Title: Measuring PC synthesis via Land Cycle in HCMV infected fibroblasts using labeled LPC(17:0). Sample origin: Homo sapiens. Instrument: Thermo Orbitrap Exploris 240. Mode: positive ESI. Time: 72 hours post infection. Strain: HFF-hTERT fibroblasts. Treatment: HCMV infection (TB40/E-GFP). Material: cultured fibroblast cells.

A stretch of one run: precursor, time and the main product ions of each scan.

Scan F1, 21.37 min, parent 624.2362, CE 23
strong (>30%): 79.980 148.044 181.897 189.949 313.297 332.328 350.988 424.052 621.443

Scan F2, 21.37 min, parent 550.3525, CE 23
strong (>30%): 65.087 126.152 129.966 146.070 177.063 293.235 451.249 495.050

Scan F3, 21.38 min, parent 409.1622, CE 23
strong (>30%): 409.162
medium (5-30%): 318.792
weak (<5%): 89.060 108.966 133.086 154.109 219.030 336.802

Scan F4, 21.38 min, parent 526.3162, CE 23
strong (>30%): 441.224
medium (5-30%): 107.967 177.818 299.204 327.202

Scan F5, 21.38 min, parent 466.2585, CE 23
strong (>30%): 52.098 53.882 57.578 77.701 96.314 107.967 127.181 199.452 265.676 380.027 381.166

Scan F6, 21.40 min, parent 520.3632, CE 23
strong (>30%): 77.004 98.133 199.136 203.070 233.798 328.349 505.875

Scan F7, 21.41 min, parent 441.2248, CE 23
strong (>30%): 441.225
medium (5-30%): 441.298
weak (<5%): 441.191

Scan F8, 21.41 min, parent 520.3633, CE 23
strong (>30%): 77.905 81.147 82.850 90.551 106.053 108.788 112.380 126.743 138.293 167.739 178.449

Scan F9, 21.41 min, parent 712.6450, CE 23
strong (>30%): 115.906 142.173 343.937 661.887

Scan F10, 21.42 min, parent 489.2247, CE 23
strong (>30%): 489.224
weak (<5%): 85.014 104.094 121.141 127.045 283.308 377.188 407.721 415.076 433.250

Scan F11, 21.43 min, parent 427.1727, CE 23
strong (>30%): 427.173
weak (<5%): 79.055 122.851 155.143 160.091

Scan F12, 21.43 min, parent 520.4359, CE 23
strong (>30%): 68.100 125.165 137.136 182.825 189.034 223.131 260.295 369.933 412.824 427.180 514.050

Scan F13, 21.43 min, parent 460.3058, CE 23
strong (>30%): 59.990 196.862 290.681 397.356 435.044

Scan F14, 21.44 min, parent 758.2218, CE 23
strong (>30%): 281.051 299.061 355.070 359.028 415.036 429.089 503.108
medium (5-30%): 149.045 167.056 221.085 225.044 239.094 295.104 341.019 391.761 758.222
weak (<5%): 91.058 156.128

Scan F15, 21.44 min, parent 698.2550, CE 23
strong (>30%): 102.128 295.103 509.455
medium (5-30%): 150.878 221.085 221.951 239.096 308.341 369.121 537.488

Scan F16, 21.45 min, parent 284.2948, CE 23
strong (>30%): 284.295

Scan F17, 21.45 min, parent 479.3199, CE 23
strong (>30%): 126.038 420.034 428.761 444.445

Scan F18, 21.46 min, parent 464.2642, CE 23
strong (>30%): 165.066 185.123 212.784 220.174 246.016 343.839 445.060

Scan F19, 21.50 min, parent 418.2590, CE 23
strong (>30%): 81.056 154.840 192.823 202.066 211.785 418.258

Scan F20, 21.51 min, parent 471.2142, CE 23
strong (>30%): 471.214
weak (<5%): 130.019 151.890

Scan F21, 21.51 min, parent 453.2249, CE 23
strong (>30%): 453.224
medium (5-30%): 81.070
weak (<5%): 78.966 83.086 127.112 155.143 183.174 257.123 386.933

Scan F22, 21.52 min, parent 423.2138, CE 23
strong (>30%): 423.214
weak (<5%): 51.933 58.088 89.060 115.897 133.086 145.907 283.174 363.790

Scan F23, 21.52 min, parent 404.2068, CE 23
strong (>30%): 81.869 115.020 145.123 215.067 236.287 302.127 329.731 404.209

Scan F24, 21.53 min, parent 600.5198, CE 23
strong (>30%): 133.086 217.086 265.136 467.422

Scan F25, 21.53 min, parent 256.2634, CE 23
strong (>30%): 256.263
weak (<5%): 256.185

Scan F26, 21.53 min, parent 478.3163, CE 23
strong (>30%): 53.078 56.083 72.107 174.143

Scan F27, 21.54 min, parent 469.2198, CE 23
strong (>30%): 469.219
weak (<5%): 96.068 110.132 163.919 264.035 402.350

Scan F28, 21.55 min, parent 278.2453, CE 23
strong (>30%): 278.245
medium (5-30%): 50.731 57.371 60.289 63.604 76.943 77.255 86.687 149.023 185.405 256.349

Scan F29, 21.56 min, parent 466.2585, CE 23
strong (>30%): 173.938 255.315 312.122 381.167 451.296

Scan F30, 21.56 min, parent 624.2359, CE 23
strong (>30%): 87.966 239.095 280.990 295.103 391.186 465.990 618.414
